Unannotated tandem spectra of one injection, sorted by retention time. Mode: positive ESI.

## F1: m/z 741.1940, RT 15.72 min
m/z,RA
299.060,999
739.548,816
359.028,530
167.056,452
239.094,402
300.062,396
281.051,313
225.045,295
461.286,273
147.064,237
344.975,231
355.070,228
149.043,217
415.032,205
341.015,170
301.059,161
345.974,126
647.420,125

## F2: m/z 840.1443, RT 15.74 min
m/z,RA
781.189,999
782.186,593
783.184,586
784.192,175
669.496,77
178.125,67
685.449,63
237.111,61
409.274,58
563.394,57
281.048,56
315.111,55
795.518,55
175.129,54
782.638,54
185.080,52
359.049,52

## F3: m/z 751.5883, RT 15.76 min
m/z,RA
357.280,999
358.281,233
359.293,212
263.198,113
339.266,95
711.394,73
189.165,65
321.260,64
249.184,63
360.295,60
235.173,55
163.148,50
229.194,48
709.385,43
121.099,42
211.144,42
149.130,38
551.331,38

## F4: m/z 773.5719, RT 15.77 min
m/z,RA
773.569,999
355.069,532
359.029,254
223.065,220
299.059,206
429.087,174
225.040,173
371.098,173
285.007,144
356.069,128
415.275,86
300.057,81
281.052,72
266.998,65
149.045,57
430.090,56
167.054,53
286.019,51

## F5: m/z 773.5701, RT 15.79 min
m/z,RA
773.569,999
355.070,257
359.028,162
371.101,154
299.064,120
415.282,117
285.014,82
357.278,82
358.281,65
416.283,62
281.050,56
356.071,54
341.018,47
223.064,46
429.094,41
415.193,36
239.096,33
297.081,32

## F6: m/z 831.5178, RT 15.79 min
m/z,RA
795.552,999
796.558,441
831.527,186
797.550,98
437.263,93
829.628,60
438.274,43
165.089,42
106.069,42
829.571,42
398.269,41
773.552,40

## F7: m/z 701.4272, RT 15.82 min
m/z,RA
701.429,999
699.522,27
671.372,26
643.526,25
417.254,16
301.248,15
119.084,15
401.267,15
699.450,14
205.085,14
699.604,12
238.107,12
644.552,11
195.105,10
483.209,10
637.402,10

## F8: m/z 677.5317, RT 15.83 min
m/z,RA
377.268,999
677.531,890
549.311,355
605.371,292
661.433,256
607.392,251
493.253,210
551.324,185
495.263,172
378.274,163
606.374,119
494.253,103
439.203,79
662.432,61
550.318,57
608.382,56
357.275,54
323.254,50

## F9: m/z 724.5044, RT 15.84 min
m/z,RA
685.434,999
686.439,372
661.435,181
605.375,168
495.266,127
549.312,124
551.331,91
607.392,68
606.382,63
662.440,58
679.450,57
496.268,55
608.391,47
550.318,46
552.336,39
687.448,39
493.248,38
663.444,35

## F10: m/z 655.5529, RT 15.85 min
m/z,RA
277.251,999
295.263,684
113.059,325
278.255,271
296.267,163
653.498,117
277.207,68
223.095,51
655.548,43
175.146,41
135.079,38
104.126,38
279.264,38
107.050,36

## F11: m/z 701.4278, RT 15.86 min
m/z,RA
701.429,999
643.522,11
699.505,9
671.372,9
417.251,8
699.552,6
403.286,6
301.253,5

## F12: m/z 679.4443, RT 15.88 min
m/z,RA
377.263,999
677.531,792
493.251,516
549.315,436
495.262,380
605.375,376
551.325,322
511.258,272
401.268,261
378.269,240
550.315,225
661.439,216
439.205,171
552.331,164
607.389,157
567.323,151
623.378,145
512.265,131

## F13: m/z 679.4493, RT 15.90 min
m/z,RA
495.268,999
377.267,803
511.262,737
677.532,705
493.249,617
549.308,567
551.329,559
605.372,437
567.320,416
439.203,380
607.390,357
401.264,322
512.273,301
623.384,272
496.268,262
550.315,237
383.139,225
378.274,219

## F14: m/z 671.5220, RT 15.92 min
m/z,RA
671.528,999
414.290,84
201.162,75
309.239,70
417.254,57
301.251,56
117.089,55
213.106,54
612.506,51
297.126,46
278.254,45
197.005,45
413.211,44
145.058,44
611.504,43
339.268,43
181.088,42

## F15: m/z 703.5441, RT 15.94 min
m/z,RA
701.428,999
403.281,117
703.551,63

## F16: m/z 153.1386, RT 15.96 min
m/z,RA
153.139,999
125.105,143
111.089,93
96.084,45

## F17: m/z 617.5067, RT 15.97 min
m/z,RA
617.512,999
540.006,917
476.008,260
477.991,218
373.963,184
415.969,176
393.961,163
455.993,156
615.571,142
505.376,140
558.014,137
615.478,124
246.922,119
274.937,116
292.161,107
539.921,94
416.954,93
249.134,91

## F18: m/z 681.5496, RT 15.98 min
m/z,RA
495.261,999
551.325,762
679.526,646
496.269,525
303.270,481
607.391,452
439.203,349
549.310,338
403.284,321
663.450,301
401.274,285
608.392,284
550.305,238
606.382,211
493.248,190
567.321,190
321.277,182
605.390,179

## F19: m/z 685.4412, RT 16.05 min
m/z,RA
685.435,999
683.532,12
123.085,9
123.042,9
682.538,8
253.105,8
179.058,7
683.458,7
495.269,6
94.042,5

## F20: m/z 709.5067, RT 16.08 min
m/z,RA
551.329,999
495.266,970
607.389,799
663.450,557
608.389,464
552.333,327
496.270,302
664.453,237
439.206,214
598.492,135
537.282,129
597.488,126
671.385,117
337.277,113
593.341,109
538.274,107
609.391,101
440.200,94

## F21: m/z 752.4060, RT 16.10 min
m/z,RA
709.378,999
710.382,584
711.375,549
712.378,288
709.308,66
713.388,55
694.332,39
437.169,38
693.352,37
695.359,36
752.397,34
313.201,32
685.468,32
175.130,31

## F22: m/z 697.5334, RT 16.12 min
m/z,RA
697.536,999
414.300,143
695.547,115
345.245,83
627.498,78
335.262,77
348.249,64
181.087,60
637.522,58
631.390,54
415.300,54
640.510,51
346.245,50
417.258,50
121.102,50
152.047,45
85.102,43
263.154,42

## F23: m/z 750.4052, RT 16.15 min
m/z,RA
709.381,999
710.380,491
711.381,411
712.388,138
709.298,54
693.355,52

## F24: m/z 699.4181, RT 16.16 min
m/z,RA
699.412,999
697.539,259
419.260,71
629.480,42
630.477,41
639.524,36
420.260,31
267.121,30
641.500,28
696.511,28
253.136,26
123.042,24
671.372,23
417.249,21
355.079,20
414.298,20
195.101,20
302.200,19

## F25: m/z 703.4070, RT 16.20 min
m/z,RA
671.385,999
672.386,406
701.429,347
703.410,293
700.423,145
645.363,135
483.228,123
685.400,96
673.387,81
686.398,64
646.370,63
631.321,58
484.229,39
647.348,34
277.056,33
655.351,31

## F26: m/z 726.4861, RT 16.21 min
m/z,RA
685.436,999
686.441,477
647.420,183
687.439,99
648.424,98
591.356,63
592.359,49
535.295,39
495.271,33

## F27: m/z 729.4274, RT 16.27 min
m/z,RA
685.436,999
686.436,724
729.425,652
687.446,170
647.420,89
683.423,83
648.424,81
619.461,56
688.437,47
535.294,39
684.428,37
620.462,34
687.380,32

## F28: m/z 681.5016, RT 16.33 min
m/z,RA
401.266,999
681.503,765
551.325,211
495.262,197
402.274,179
621.478,163
403.278,153
439.204,133
607.388,119
495.214,84
552.333,80
549.309,78
496.266,70
341.250,70
295.153,68
404.287,66
494.261,62
622.499,60

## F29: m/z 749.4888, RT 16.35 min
m/z,RA
681.505,999
401.267,566
709.381,519
682.512,428
710.380,357
711.378,177
402.269,115
683.525,87
403.270,78
404.281,51
747.497,49
149.000,45
684.543,36
125.020,34
299.238,31

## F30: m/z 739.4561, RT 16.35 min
m/z,RA
681.507,999
401.266,636
682.510,453
402.273,167
737.550,117
683.518,81
684.553,51
736.564,45
682.394,44
736.519,41
237.120,40
648.409,40
341.211,36
695.320,36

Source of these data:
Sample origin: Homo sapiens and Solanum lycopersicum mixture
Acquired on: maXis
Study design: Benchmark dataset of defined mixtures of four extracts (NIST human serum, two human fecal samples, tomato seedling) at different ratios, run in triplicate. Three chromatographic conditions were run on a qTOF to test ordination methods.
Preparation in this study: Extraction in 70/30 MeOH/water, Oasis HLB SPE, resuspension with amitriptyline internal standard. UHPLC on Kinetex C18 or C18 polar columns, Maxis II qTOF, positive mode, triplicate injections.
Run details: material: mixture of human serum (NIST SRM 1950), human fecal extracts and tomato seedling extract; extract: 70/30 methanol/water, SPE Oasis HLB; serum percent: 0
Title: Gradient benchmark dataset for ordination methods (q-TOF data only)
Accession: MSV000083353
